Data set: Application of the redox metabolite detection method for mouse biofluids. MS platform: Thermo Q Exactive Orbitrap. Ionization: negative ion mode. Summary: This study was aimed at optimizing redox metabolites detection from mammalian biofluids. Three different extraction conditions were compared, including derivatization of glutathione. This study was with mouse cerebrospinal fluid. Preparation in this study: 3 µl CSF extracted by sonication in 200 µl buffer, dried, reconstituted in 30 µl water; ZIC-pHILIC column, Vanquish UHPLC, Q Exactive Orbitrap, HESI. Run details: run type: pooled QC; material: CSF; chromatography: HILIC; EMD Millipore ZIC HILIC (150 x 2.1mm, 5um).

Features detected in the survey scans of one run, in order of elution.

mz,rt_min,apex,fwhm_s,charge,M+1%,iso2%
166.042,0.31,3.1e4,17,-,-,-
241.219,0.33,3.0e5,21,-,-,-
233.156,0.33,1.2e5,21,-,-,-
228.933,0.33,1.0e5,17,-,-,-
250.146,0.33,4.9e4,21,1,19,-
225.151,0.33,2.4e4,5,-,-,-
237.126,0.36,1.5e5,21,-,-,-
101.062,0.36,1.5e5,8,-,-,-
95.981,0.36,1.2e5,21,-,-,-
239.061,0.36,8.2e4,21,-,-,-
249.151,0.36,8.0e4,21,-,-,-
151.078,0.36,2.6e4,6,-,-,-
107.943,0.36,2.4e4,6,-,-,-
113.000,0.36,2.2e4,6,-,-,-
100.986,0.38,1.9e5,9,-,-,-
93.035,0.38,1.2e5,8,-,-,-
184.969,0.38,3.4e4,6,-,-,-
115.005,0.38,2.7e4,6,-,-,-
123.057,0.38,2.5e4,6,-,-,-
89.026,0.41,2.0e5,5,-,-,-
138.021,0.41,1.1e5,21,-,-,-
114.937,0.41,7.2e4,11,-,-,-
170.030,0.41,2.7e4,6,-,-,-
90.973,0.41,2.7e4,9,-,-,-
111.046,0.41,2.6e4,6,-,-,-
159.068,0.41,2.3e4,6,-,-,-
241.227,0.46,3.0e5,4,-,-,-
279.244,0.46,2.4e5,3,-,-,-
165.026,0.46,2.4e5,6,-,-,-
100.989,0.46,2.0e5,6,-,-,-
326.200,0.46,1.0e5,5,-,-,-
267.243,0.46,7.5e4,5,-,-,-
255.229,0.46,5.3e4,5,-,-,-
258.931,0.48,6.2e4,5,-,-,-
339.215,0.48,3.0e5,6,-,-,-
165.048,0.48,2.9e5,6,-,-,-
129.002,0.48,1.6e5,6,-,-,-
197.995,0.48,1.5e5,6,-,-,-
128.040,0.48,1.4e5,6,-,-,-
237.134,0.48,1.3e5,5,-,-,-
185.119,0.48,1.3e5,8,-,-,-
95.984,0.48,1.3e5,6,-,-,-
171.110,0.48,1.3e5,6,-,-,-
93.038,0.48,1.2e5,6,-,-,-
233.164,0.48,1.2e5,6,1,19,-
235.180,0.48,9.5e4,4,-,-,-
228.215,0.48,8.5e4,3,-,-,-
223.037,0.48,7.5e4,5,-,-,-
371.081,0.48,4.2e4,5,-,-,-
223.143,0.48,2.4e4,5,-,-,-
490.432,0.48,2.3e4,5,-,-,-
325.208,0.50,1.8e5,5,-,-,-
311.191,0.50,1.5e5,5,-,-,-
282.272,0.50,9.5e4,5,-,-,-
279.253,0.50,8.9e4,5,-,-,-
265.167,0.50,8.7e4,5,-,-,-
269.268,0.50,5.9e4,5,-,-,-
233.171,0.50,2.6e4,4,-,-,-
135.036,0.51,2.7e5,8,-,-,-
282.264,0.51,2.4e5,5,-,-,-
76.973,0.51,1.9e5,8,-,-,-
261.160,0.51,1.4e5,5,1,18,-
228.942,0.51,1.3e5,5,-,-,-
94.989,0.51,8.1e4,5,-,-,-
239.070,0.51,7.9e4,5,-,-,-
280.248,0.51,6.1e4,5,-,-,-
242.231,0.51,5.7e4,5,-,-,-
235.131,0.51,5.5e4,5,-,-,-
250.155,0.51,5.3e4,7,-,-,-
220.945,0.51,5.2e4,5,-,-,-
255.224,0.51,4.6e4,8,-,-,-
270.263,0.51,4.4e4,5,-,-,-
239.150,0.51,4.3e4,5,-,-,-
244.996,0.51,4.2e4,5,-,-,-
255.262,0.51,3.9e4,3,-,-,-
220.156,0.51,3.7e4,5,-,-,-
225.195,0.51,3.5e4,5,-,-,-
334.910,0.51,3.2e4,5,-,-,-
224.092,0.51,2.8e4,5,-,-,-
281.237,0.51,2.7e4,5,-,-,-
353.215,0.51,2.5e4,6,-,-,-
327.197,0.51,2.4e4,5,-,-,-
232.935,0.51,2.4e4,3,-,-,-
260.940,0.51,2.4e4,5,-,-,-
265.174,0.53,2.3e4,5,-,-,-
87.046,0.56,1.6e5,9,-,-,-
312.916,0.56,2.5e4,12,-,-,-
316.891,0.56,2.2e4,3,-,-,-
89.025,0.58,2.0e5,8,-,-,-
100.986,0.58,2.0e5,5,-,-,-
76.970,0.58,1.8e5,8,-,-,-
101.061,0.58,1.6e5,8,-,-,-
114.937,0.58,1.1e5,41,-,-,-
80.965,0.58,9.3e4,6,-,-,-
294.905,0.58,5.0e4,5,-,-,-
272.884,0.58,4.6e4,40,-,-,-
115.004,0.58,3.8e4,60,-,-,-
238.129,0.58,3.3e4,4,-,-,-
255.221,0.58,3.1e4,6,-,-,-
210.974,0.58,2.5e4,15,-,-,-
178.096,0.58,2.5e4,6,-,-,-
294.136,0.58,2.5e4,8,-,-,-
192.913,0.58,2.5e4,9,-,-,-
153.993,0.58,2.4e4,36,-,-,-
151.052,0.58,2.4e4,6,-,-,-
128.036,0.61,1.3e5,6,-,-,-
117.020,0.61,1.3e5,14,-,-,-
111.009,0.61,7.7e4,6,-,-,-
118.927,0.61,2.5e4,32,-,-,-
138.021,0.63,1.0e5,14,-,-,-
118.041,0.63,7.2e4,106,-,-,-
185.082,0.63,4.5e4,176,-,-,-
138.057,0.63,2.8e4,12,-,-,-
128.998,0.66,1.6e5,14,-,-,-
112.986,0.66,8.3e4,14,-,-,-
74.991,0.66,6.9e4,14,-,-,-
137.941,0.66,6.4e4,115,-,-,-
85.030,0.66,6.1e4,14,-,-,-
88.005,0.66,6.1e4,14,-,-,-
211.135,0.66,2.8e4,59,-,-,-
105.056,0.66,2.2e4,21,-,-,-
135.946,0.68,1.6e5,8,-,-,-
129.093,0.68,1.5e5,11,-,-,-
88.989,0.68,1.0e5,11,-,-,-
80.966,0.68,9.2e4,8,-,-,-
147.031,0.68,8.8e4,14,-,-,-
394.969,0.68,8.6e4,5,-,-,-
184.968,0.68,3.9e4,160,-,-,-
309.282,0.68,2.7e4,17,-,-,-
109.078,0.68,2.7e4,56,-,-,-
161.047,0.68,2.7e4,17,-,-,-
297.154,0.71,1.4e5,178,-,-,-
128.037,0.71,1.3e5,6,-,-,-
133.946,0.71,8.8e4,14,-,-,-
340.204,0.71,8.2e4,124,1,12,-
130.932,0.71,7.9e4,14,-,-,-
143.072,0.71,7.0e4,14,-,-,-
220.938,0.71,5.8e4,9,-,-,-
132.930,0.71,4.0e4,66,-,-,-
277.147,0.71,2.9e4,14,-,-,-
194.084,0.71,2.5e4,12,-,-,-
135.031,0.73,2.9e5,15,-,-,-
100.987,0.73,2.1e5,8,-,-,-
88.041,0.73,1.1e5,8,-,-,-
129.020,0.73,9.8e4,14,-,-,-
129.057,0.73,8.2e4,14,-,-,-
73.030,0.73,7.9e4,14,-,-,-
111.010,0.73,7.9e4,8,-,-,-
170.029,0.73,4.0e4,176,-,-,-
93.020,0.73,3.5e4,29,-,-,-
490.414,0.73,2.7e4,32,-,-,-
116.036,0.73,2.5e4,12,-,-,-
113.098,0.73,2.3e4,24,-,-,-
454.320,0.76,3.2e4,29,-,-,-
112.041,0.76,2.8e4,47,-,-,-
394.969,0.78,8.2e4,3,-,-,-
283.258,0.78,4.5e4,5,-,-,-
253.213,0.78,4.3e4,4,-,-,-
151.077,0.78,2.7e4,62,-,-,-
257.927,0.78,2.4e4,21,-,-,-
89.025,0.81,2.0e5,15,-,-,-
261.150,0.81,1.5e5,190,-,-,-
133.945,0.81,7.2e4,100,-,-,-
115.040,0.83,1.3e5,91,-,-,-
194.907,0.86,2.8e5,51,-,-,-
96.978,0.86,8.7e4,17,-,-,-
394.967,0.86,8.3e4,3,-,-,-
313.167,0.86,2.8e4,12,-,-,-
195.907,0.88,5.0e4,44,-,-,-
99.926,0.88,2.2e4,14,-,-,-
185.155,0.91,8.3e4,181,-,-,-
133.087,0.93,7.1e4,104,-,-,-
166.015,0.93,2.3e4,21,-,-,-
147.031,0.96,1.0e5,15,-,-,-
153.998,0.96,8.5e4,53,-,-,-
94.983,0.96,7.8e4,6,-,-,-
94.977,0.96,2.6e4,15,-,-,-
129.093,0.98,1.6e5,44,-,-,-
394.967,0.98,1.0e5,3,-,-,-
88.988,0.98,9.9e4,75,-,-,-
367.360,0.98,3.2e4,79,-,-,-
157.051,0.98,2.5e4,44,-,-,-
112.986,1.01,9.2e4,91,-,-,-
117.929,1.01,7.6e4,35,-,-,-
94.993,1.01,4.0e4,42,-,-,-
191.108,1.01,3.2e4,75,-,-,-
137.025,1.01,3.1e4,39,-,-,-
298.157,1.01,2.8e4,9,-,-,-
135.946,1.03,1.5e5,39,-,-,-
93.035,1.03,1.3e5,18,-,-,-
165.998,1.06,2.5e4,36,-,-,-
305.213,1.08,3.8e4,178,-,-,-
232.925,1.08,6.4e4,3,-,-,-
154.948,1.08,5.1e4,152,-,-,-
93.019,1.08,3.5e4,14,-,-,-
258.921,1.11,7.9e4,162,-,-,-
239.140,1.11,5.9e4,81,-,-,-
137.968,1.11,5.4e4,38,-,-,-
276.932,1.11,4.4e4,52,-,-,-
121.041,1.11,2.3e4,53,-,-,-
89.025,1.13,2.2e5,18,-,-,-
117.020,1.18,1.3e5,39,-,-,-
154.015,1.18,4.0e4,175,-,-,-
144.111,1.21,7.1e4,128,-,-,-
171.103,1.23,1.2e5,104,1,14,-
213.144,1.23,2.9e4,57,-,-,-
135.030,1.26,2.8e5,39,1,7,-
93.019,1.26,4.0e4,12,-,-,-
83.014,1.26,2.6e4,30,-,-,-
146.025,1.28,5.3e4,179,-,-,-
141.056,1.28,2.4e4,50,-,-,-
394.965,1.31,1.1e5,3,1,17,12
204.914,1.33,6.9e4,160,-,-,-
125.061,1.36,2.6e4,100,-,-,-
136.975,1.36,2.5e4,44,-,-,-
269.213,1.36,2.4e4,8,-,-,-
76.970,1.38,2.1e5,18,-,-,-
100.986,1.38,2.1e5,39,-,-,-
89.024,1.38,2.0e5,6,-,-,-
94.993,1.38,3.4e4,56,-,-,-
99.009,1.41,7.1e4,91,-,-,-
105.056,1.41,2.3e4,15,-,-,-
177.093,1.43,1.1e5,104,-,-,-
239.202,1.43,5.9e4,60,-,-,-
107.050,1.43,3.2e4,124,-,-,-
297.918,1.43,2.3e4,27,-,-,-
212.076,1.46,2.2e4,56,-,-,-
394.966,1.49,1.3e5,3,-,-,-
135.945,1.49,1.3e5,51,-,-,-
73.030,1.49,8.6e4,95,-,-,-
90.010,1.49,2.4e4,8,-,-,-
163.077,1.49,2.4e4,26,-,-,-
206.950,1.51,9.6e4,166,-,-,-
94.978,1.51,4.5e4,8,-,-,-
159.067,1.51,3.0e4,75,-,-,-
93.019,1.51,3.0e4,15,-,-,-
234.158,1.51,2.5e4,23,-,-,-
138.942,1.51,2.4e4,48,-,-,-
84.991,1.51,2.2e4,9,-,-,-
93.035,1.54,1.4e5,74,-,-,-
134.048,1.54,5.9e4,142,-,-,-
135.030,1.56,2.4e5,14,-,-,-
151.040,1.56,1.3e5,98,-,-,-
138.020,1.56,1.1e5,91,-,-,-
96.978,1.56,9.7e4,24,-,-,-
235.171,1.56,8.7e4,182,-,-,-
228.932,1.59,1.4e5,165,-,-,-
101.061,1.64,1.9e5,50,-,-,-
180.990,1.64,3.9e4,12,-,-,-
89.025,1.66,2.4e5,51,-,-,-
117.019,1.66,1.4e5,50,-,-,-
394.966,1.66,1.3e5,3,-,-,-
110.025,1.66,9.1e4,104,-,-,-
129.056,1.66,8.3e4,91,-,-,-
185.112,1.69,1.5e5,104,-,-,-
85.030,1.69,6.4e4,91,-,-,-
152.036,1.69,3.0e4,133,-,-,-
221.182,1.69,2.4e4,8,-,-,-
165.020,1.71,2.5e5,104,-,-,-
128.997,1.71,1.6e5,89,-,-,-
105.056,1.74,2.4e4,47,-,-,-
244.906,1.76,4.3e4,35,-,-,-
221.119,1.76,2.3e4,8,-,-,-
112.999,1.79,2.3e4,20,-,-,-
123.020,1.79,2.3e4,27,-,-,-
293.177,1.81,1.9e5,178,1,24,-
96.978,1.81,9.4e4,18,-,-,-
337.206,1.81,5.1e4,12,-,-,-
167.038,1.81,3.0e4,48,-,-,-
240.059,1.81,2.3e4,20,-,-,-
76.970,1.84,2.5e5,50,-,-,-
239.060,1.84,1.9e5,24,-,-,-
129.092,1.84,1.8e5,45,-,-,-
309.175,1.84,1.4e5,15,1,18,-
140.979,1.84,1.0e5,104,-,-,-
298.047,1.84,3.3e4,23,-,-,-
435.959,1.84,3.1e4,7,-,-,-
321.211,1.84,2.7e4,15,-,-,-
87.045,1.86,1.6e5,56,-,-,-
284.268,1.86,1.3e5,116,-,-,-
74.991,1.86,6.9e4,91,-,-,-
313.079,1.86,6.6e4,15,-,-,-
397.227,1.86,5.6e4,8,-,-,-
212.075,1.86,2.9e4,27,-,-,-
310.878,1.86,2.6e4,57,-,-,-
241.057,1.86,2.3e4,18,-,-,-
353.201,1.88,6.8e4,12,-,-,-
293.143,1.88,2.4e4,12,-,-,-
333.014,1.89,1.7e5,10,1,16,11
269.249,1.89,1.6e5,188,-,-,-
242.013,1.89,1.3e5,9,1,9,-
93.019,1.89,3.6e4,18,-,-,-
232.925,1.89,3.5e4,5,-,-,-
381.232,1.89,3.1e4,9,-,-,-
116.035,1.89,2.7e4,21,-,-,-
311.296,1.89,2.7e4,40,-,-,-
173.118,1.89,2.3e4,11,-,-,-
155.000,1.89,2.3e4,8,-,-,-
280.953,1.91,2.6e4,6,-,-,-
347.035,1.91,5.5e4,8,1,19,-
267.144,1.91,4.0e4,9,-,-,-
416.948,1.91,2.9e4,8,-,-,-
144.976,1.91,2.7e4,32,-,-,-
485.992,1.91,2.7e4,9,-,-,-
138.056,1.91,2.6e4,87,-,-,-
199.134,1.91,2.4e4,33,-,-,-
456.940,1.91,2.4e4,9,-,-,-
268.237,1.91,2.3e4,17,-,-,-
291.003,1.93,3.5e4,8,-,-,-
350.976,1.94,1.6e5,10,1,16,10
424.991,1.94,9.6e4,9,-,-,-
157.087,1.94,9.5e4,104,-,-,-
306.986,1.94,8.7e4,10,-,-,-
227.022,1.94,3.2e4,11,-,-,-
152.989,1.94,2.9e4,15,-,-,-
440.954,1.94,2.7e4,9,-,-,-
318.998,1.96,2.0e5,9,1,18,18
227.997,1.96,1.1e5,9,1,11,-
374.246,1.96,8.4e4,12,1,26,-
454.969,1.96,2.9e4,11,-,-,-
275.008,1.96,2.8e4,9,-,-,-
135.030,1.96,2.7e5,26,-,-,-
394.966,1.96,1.0e5,3,-,-,-
381.003,1.96,7.9e4,10,-,-,-
549.959,1.96,3.2e4,7,-,-,-
471.977,1.96,2.7e4,4,-,-,-
547.963,1.98,5.7e4,8,-,-,-
297.244,1.98,2.8e4,44,-,-,-
129.020,1.99,1.1e5,92,-,-,-
114.936,1.99,6.2e4,20,-,-,-
125.097,1.99,2.4e4,56,-,-,-
465.305,1.99,2.4e4,26,-,-,-
319.899,1.99,2.3e4,12,-,-,-
269.139,2.01,2.9e4,9,-,-,-
133.066,2.01,2.3e4,59,-,-,-
205.160,2.04,9.4e4,184,-,-,-
213.187,2.04,8.4e4,181,1,13,-
93.019,2.04,3.8e4,12,-,-,-
236.096,2.04,3.0e4,14,-,-,-
213.150,2.04,2.5e4,54,-,-,-
211.134,2.04,2.4e4,45,-,-,-
111.009,2.06,8.8e4,91,-,-,-
254.221,2.06,8.8e4,178,-,-,-
200.174,2.06,8.6e4,181,-,-,-
102.056,2.06,5.1e4,104,-,-,-
360.889,2.06,4.1e4,98,-,-,-
201.114,2.06,3.1e4,38,-,-,-
173.082,2.06,2.8e4,57,-,-,-
320.896,2.08,7.6e4,141,-,-,-
128.036,2.09,1.7e5,92,-,-,-
147.030,2.09,1.5e5,75,-,-,-
80.965,2.09,1.3e5,89,-,-,-
105.020,2.09,8.6e4,98,-,-,-
199.098,2.09,3.8e4,130,-,-,-
131.071,2.09,3.0e4,26,-,-,-
459.328,2.11,7.9e4,164,1,40,-
95.980,2.11,1.5e5,91,-,-,-
257.240,2.11,4.1e4,31,-,-,-
426.861,2.11,2.6e4,24,-,-,-
199.134,2.11,2.5e4,36,-,-,-
94.984,2.11,2.4e4,11,-,-,-
122.968,2.14,1.1e5,91,-,-,-
153.992,2.14,2.8e4,77,-,-,-
157.051,2.14,2.4e4,32,-,-,-
297.048,2.16,1.6e5,187,-,-,-
98.025,2.16,5.4e4,137,-,-,-
149.010,2.16,5.2e4,23,-,-,-
166.041,2.16,4.6e4,75,-,-,-
93.019,2.16,3.8e4,8,-,-,-
116.080,2.16,3.8e4,175,-,-,-
172.958,2.19,1.5e5,104,-,-,-
260.929,2.19,3.8e4,21,-,-,-
280.904,2.19,3.3e4,112,-,-,-
122.036,2.19,2.5e4,32,-,-,-
156.943,2.19,2.4e4,21,-,-,-
96.977,2.21,9.6e4,15,-,-,-
313.165,2.21,2.7e4,17,-,-,-
166.015,2.21,2.4e4,20,-,-,-
94.977,2.21,2.3e4,17,-,-,-
327.181,2.23,2.8e4,35,-,-,-
100.986,2.24,2.4e5,36,-,-,-
394.966,2.24,1.7e5,3,1,15,-
146.966,2.24,8.4e4,104,-,-,-
298.914,2.24,7.0e4,159,-,-,-
235.122,2.24,6.8e4,116,1,12,-
242.177,2.24,6.6e4,8,-,-,-
207.140,2.24,2.8e4,115,-,-,-
138.942,2.24,2.8e4,21,-,-,-
124.041,2.24,2.5e4,65,-,-,-
90.010,2.24,2.5e4,6,-,-,-
85.005,2.24,2.3e4,53,-,-,-
307.265,2.24,2.3e4,17,-,-,-
194.989,2.24,2.2e4,9,-,-,-
182.010,2.26,8.6e4,178,-,-,-
198.955,2.26,7.4e4,176,-,-,-
93.019,2.26,3.1e4,12,-,-,-
161.046,2.26,2.8e4,57,-,-,-
347.063,2.26,2.6e4,9,-,-,-
252.074,2.26,2.4e4,15,-,-,-
227.130,2.26,2.3e4,5,-,-,-
